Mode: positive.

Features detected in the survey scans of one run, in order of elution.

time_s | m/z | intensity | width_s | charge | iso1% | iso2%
312 | 111.980 | 3.7e1 | 6 | - | - | -
313 | 437.060 | 8.2e1 | 5 | - | - | -
313 | 222.098 | 1.5e2 | 4 | - | - | -
313 | 384.150 | 8.9e1 | 5 | - | - | -
313 | 188.111 | 6.2e1 | 5 | - | - | -
313 | 238.093 | 5.8e1 | 4 | - | - | -
313 | 518.029 | 5.7e1 | 4 | - | - | -
313 | 124.112 | 3.8e1 | 4 | - | - | -
313 | 438.069 | 2.8e1 | 4 | - | - | -
314 | 400.147 | 5.3e1 | 5 | - | - | -
314 | 408.111 | 3.8e1 | 3 | - | - | -
314 | 204.090 | 3.4e1 | 4 | - | - | -
316 | 115.967 | 3.3e1 | 18 | - | - | -
318 | 747.323 | 3.3e1 | 3 | - | - | -
320 | 111.982 | 3.3e1 | 4 | - | - | -
320 | 839.335 | 5.4e1 | 5 | - | - | -
320 | 799.311 | 2.9e1 | 3 | - | - | -
321 | 237.115 | 5.9e1 | 3 | - | - | -
323 | 154.991 | 4.0e1 | 8 | - | - | -
326 | 466.105 | 3.9e1 | 6 | - | - | -
327 | 207.067 | 5.3e1 | 6 | - | - | -
327 | 577.173 | 4.3e1 | 2 | - | - | -
330 | 186.956 | 7.8e1 | 42 | - | - | -
330 | 154.987 | 5.0e1 | 5 | - | - | -
333 | 102.014 | 4.8e1 | 69 | - | - | -
333 | 610.208 | 3.0e1 | 2 | - | - | -
335 | 186.959 | 7.6e1 | 13 | - | - | -
336 | 111.984 | 4.0e1 | 19 | - | - | -
337 | 154.991 | 4.4e1 | 8 | - | - | -
337 | 112.016 | 3.3e1 | 15 | - | - | -
340 | 130.967 | 1.1e2 | 56 | - | - | -
342 | 202.128 | 1.1e2 | 6 | - | - | -
343 | 207.156 | 4.2e1 | 2 | - | - | -
343 | 331.207 | 3.3e1 | 9 | - | - | -
345 | 207.067 | 4.7e1 | 8 | - | - | -
345 | 351.106 | 3.1e1 | 4 | - | - | -
345 | 369.115 | 1.7e2 | 6 | - | - | -
345 | 309.227 | 7.0e1 | 6 | - | - | -
346 | 370.126 | 3.6e1 | 4 | - | - | -
346 | 809.325 | 1.3e2 | 6 | 1 | 54 | -
